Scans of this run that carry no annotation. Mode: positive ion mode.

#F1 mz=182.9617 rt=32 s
mass=90.9483 | abundance=7;
mass=97.9694 | abundance=4;
mass=101.0090 | abundance=4;
mass=113.9640 | abundance=100;
mass=119.0192 | abundance=8;
mass=124.0243 | abundance=6;
mass=128.0192 | abundance=6;
mass=131.9743 | abundance=19;
mass=136.9964 | abundance=6;
mass=141.9587 | abundance=24;
mass=142.0353 | abundance=35;
mass=142.0466 | abundance=4;
mass=159.9693 | abundance=11;
mass=160.0456 | abundance=9

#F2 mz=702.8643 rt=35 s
mass=90.9772 | abundance=35;
mass=158.9642 | abundance=45;
mass=226.9516 | abundance=100;
mass=294.9391 | abundance=5;
mass=362.9263 | abundance=20;
mass=430.9154 | abundance=5

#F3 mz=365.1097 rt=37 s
mass=130.9780 | abundance=2;
mass=138.0551 | abundance=1;
mass=154.0840 | abundance=16;
mass=160.0372 | abundance=4;
mass=166.0840 | abundance=32;
mass=168.0691 | abundance=4;
mass=182.0792 | abundance=7;
mass=185.0421 | abundance=2;
mass=190.0510 | abundance=33;
mass=192.0448 | abundance=1;
mass=198.0787 | abundance=2;
mass=203.0530 | abundance=8;
mass=206.0461 | abundance=2;
mass=260.8850 | abundance=1;
mass=297.1785 | abundance=22;
mass=347.0938 | abundance=4;
mass=360.6662 | abundance=1;
mass=365.1056 | abundance=100

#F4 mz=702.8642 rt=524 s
mass=90.9772 | abundance=35;
mass=158.9642 | abundance=50;
mass=226.9516 | abundance=100;
mass=294.9396 | abundance=4;
mass=362.9265 | abundance=16;
mass=430.9149 | abundance=4

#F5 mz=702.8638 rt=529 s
mass=90.9772 | abundance=41;
mass=158.9642 | abundance=40;
mass=226.9516 | abundance=100;
mass=294.9395 | abundance=5;
mass=362.9260 | abundance=13;
mass=430.9152 | abundance=4

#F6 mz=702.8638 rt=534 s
mass=90.9772 | abundance=39;
mass=158.9642 | abundance=47;
mass=226.9516 | abundance=100;
mass=294.9392 | abundance=3;
mass=308.0529 | abundance=3;
mass=362.9269 | abundance=18

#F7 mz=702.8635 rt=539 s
mass=90.9772 | abundance=37;
mass=158.9642 | abundance=47;
mass=226.9514 | abundance=100;
mass=294.9397 | abundance=5;
mass=362.9270 | abundance=16;
mass=430.9144 | abundance=6

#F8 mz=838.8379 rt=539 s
mass=90.9772 | abundance=30;
mass=158.9641 | abundance=49;
mass=226.9515 | abundance=100;
mass=294.9408 | abundance=3;
mass=308.0660 | abundance=3;
mass=362.9262 | abundance=25;
mass=430.9130 | abundance=11

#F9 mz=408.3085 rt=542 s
mass=81.0191 | abundance=73;
mass=91.9472 | abundance=6;
mass=94.0270 | abundance=30;
mass=101.1191 | abundance=5;
mass=108.0423 | abundance=10;
mass=122.0579 | abundance=12;
mass=136.0732 | abundance=11;
mass=150.0895 | abundance=15;
mass=164.1050 | abundance=13;
mass=178.1207 | abundance=17;
mass=192.1357 | abundance=11;
mass=206.1525 | abundance=9;
mass=221.1749 | abundance=25;
mass=250.1779 | abundance=100;
mass=266.1735 | abundance=34

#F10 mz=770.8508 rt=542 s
mass=90.9772 | abundance=35;
mass=158.9641 | abundance=44;
mass=226.9515 | abundance=100;
mass=294.9397 | abundance=5;
mass=362.9266 | abundance=19;
mass=430.9147 | abundance=8

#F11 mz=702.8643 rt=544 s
mass=90.9771 | abundance=36;
mass=158.9642 | abundance=50;
mass=226.9515 | abundance=100;
mass=294.9383 | abundance=4;
mass=362.9268 | abundance=20;
mass=430.9146 | abundance=5

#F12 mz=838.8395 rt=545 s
mass=90.9772 | abundance=35;
mass=158.9642 | abundance=45;
mass=226.9515 | abundance=100;
mass=294.9396 | abundance=4;
mass=362.9263 | abundance=23;
mass=430.9139 | abundance=17

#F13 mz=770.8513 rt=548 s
mass=90.9772 | abundance=38;
mass=158.9641 | abundance=47;
mass=226.9516 | abundance=100;
mass=362.9265 | abundance=23;
mass=430.9144 | abundance=11

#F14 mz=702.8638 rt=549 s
mass=90.9772 | abundance=41;
mass=158.9641 | abundance=49;
mass=226.9515 | abundance=100;
mass=294.9399 | abundance=5;
mass=362.9263 | abundance=19;
mass=430.9145 | abundance=5

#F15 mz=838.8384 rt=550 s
mass=90.9772 | abundance=30;
mass=158.9641 | abundance=49;
mass=226.9514 | abundance=100;
mass=294.9387 | abundance=4;
mass=362.9261 | abundance=27;
mass=430.9137 | abundance=18

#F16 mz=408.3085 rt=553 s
mass=77.0155 | abundance=3;
mass=77.0198 | abundance=4;
mass=81.0191 | abundance=100;
mass=94.0267 | abundance=42;
mass=108.0424 | abundance=9;
mass=122.0577 | abundance=8;
mass=136.0737 | abundance=11;
mass=150.0896 | abundance=14;
mass=164.1050 | abundance=21;
mass=178.1200 | abundance=23;
mass=180.0229 | abundance=3;
mass=192.1363 | abundance=13;
mass=195.1236 | abundance=5;
mass=206.1510 | abundance=17;
mass=220.1682 | abundance=6;
mass=221.1753 | abundance=33;
mass=236.1620 | abundance=5;
mass=248.1625 | abundance=10;
mass=250.1776 | abundance=99;
mass=266.1729 | abundance=23;
mass=308.0392 | abundance=4;
mass=308.0734 | abundance=6;
mass=368.8066 | abundance=4

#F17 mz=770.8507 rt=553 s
mass=90.9772 | abundance=34;
mass=158.9641 | abundance=49;
mass=226.9514 | abundance=100;
mass=294.9389 | abundance=3;
mass=362.9255 | abundance=17;
mass=430.9129 | abundance=10

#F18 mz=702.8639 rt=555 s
mass=90.9772 | abundance=35;
mass=158.9642 | abundance=48;
mass=226.9516 | abundance=100;
mass=294.9404 | abundance=4;
mass=362.9266 | abundance=18

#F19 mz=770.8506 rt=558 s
mass=90.9771 | abundance=39;
mass=158.9641 | abundance=46;
mass=226.9514 | abundance=100;
mass=362.9265 | abundance=17;
mass=430.9139 | abundance=10

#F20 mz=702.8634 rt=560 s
mass=90.9772 | abundance=37;
mass=158.9642 | abundance=49;
mass=226.9515 | abundance=100;
mass=294.9386 | abundance=4;
mass=362.9262 | abundance=17;
mass=430.9139 | abundance=4

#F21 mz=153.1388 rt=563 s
mass=79.9972 | abundance=1;
mass=89.0025 | abundance=12;
mass=98.0078 | abundance=3;
mass=100.0141 | abundance=1;
mass=101.0115 | abundance=1;
mass=112.0181 | abundance=2;
mass=117.9599 | abundance=4;
mass=135.9703 | abundance=2;
mass=140.9758 | abundance=2;
mass=153.1387 | abundance=100

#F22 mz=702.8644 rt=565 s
mass=90.9772 | abundance=39;
mass=158.9642 | abundance=53;
mass=226.9516 | abundance=100;
mass=294.9389 | abundance=4;
mass=362.9264 | abundance=18;
mass=430.9141 | abundance=6

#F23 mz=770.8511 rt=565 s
mass=90.9772 | abundance=36;
mass=158.9641 | abundance=48;
mass=226.9515 | abundance=100;
mass=294.9390 | abundance=4;
mass=362.9269 | abundance=20;
mass=430.9131 | abundance=8

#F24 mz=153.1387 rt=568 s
mass=79.9972 | abundance=1;
mass=89.0026 | abundance=11;
mass=98.0078 | abundance=3;
mass=101.0118 | abundance=2;
mass=111.0674 | abundance=1;
mass=112.0183 | abundance=2;
mass=117.9599 | abundance=3;
mass=135.9702 | abundance=2;
mass=140.9755 | abundance=1;
mass=153.1388 | abundance=100

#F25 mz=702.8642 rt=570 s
mass=90.9772 | abundance=38;
mass=158.9642 | abundance=51;
mass=226.9515 | abundance=100;
mass=294.9391 | abundance=5;
mass=362.9265 | abundance=18;
mass=430.9136 | abundance=4

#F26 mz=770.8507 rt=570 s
mass=90.9772 | abundance=37;
mass=158.9642 | abundance=44;
mass=226.9516 | abundance=100;
mass=294.9409 | abundance=4;
mass=362.9268 | abundance=24;
mass=430.9161 | abundance=8

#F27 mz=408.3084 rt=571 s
mass=81.0193 | abundance=88;
mass=94.0268 | abundance=23;
mass=122.0580 | abundance=7;
mass=150.0895 | abundance=18;
mass=164.1050 | abundance=18;
mass=178.1205 | abundance=22;
mass=192.1364 | abundance=15;
mass=206.1516 | abundance=11;
mass=221.1759 | abundance=27;
mass=250.1778 | abundance=100;
mass=256.7552 | abundance=6;
mass=266.1732 | abundance=22;
mass=308.0708 | abundance=7;
mass=401.0693 | abundance=6

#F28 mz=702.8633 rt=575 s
mass=90.9772 | abundance=38;
mass=158.9642 | abundance=47;
mass=226.9515 | abundance=100;
mass=294.9386 | abundance=4;
mass=362.9263 | abundance=16;
mass=430.9152 | abundance=4

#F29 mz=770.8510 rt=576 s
mass=90.9772 | abundance=34;
mass=158.9641 | abundance=46;
mass=226.9515 | abundance=100;
mass=294.9393 | abundance=4;
mass=362.9262 | abundance=19;
mass=430.9134 | abundance=9

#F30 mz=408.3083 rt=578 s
mass=81.0191 | abundance=88;
mass=94.0269 | abundance=38;
mass=122.0573 | abundance=7;
mass=136.0731 | abundance=10;
mass=150.0893 | abundance=16;
mass=164.1051 | abundance=19;
mass=178.1205 | abundance=18;
mass=192.1367 | abundance=10;
mass=206.1519 | abundance=21;
mass=206.2400 | abundance=6;
mass=220.1683 | abundance=7;
mass=221.1746 | abundance=30;
mass=236.1629 | abundance=9;
mass=248.1610 | abundance=9;
mass=250.1779 | abundance=100;
mass=266.1724 | abundance=26;
mass=283.0540 | abundance=6

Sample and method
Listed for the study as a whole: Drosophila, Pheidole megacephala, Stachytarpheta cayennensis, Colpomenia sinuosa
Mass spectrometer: Q Exactive
Extract: methanol-water (4:1)
Latitude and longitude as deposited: 21.65 N, 158.07 W
Material: insect
Method: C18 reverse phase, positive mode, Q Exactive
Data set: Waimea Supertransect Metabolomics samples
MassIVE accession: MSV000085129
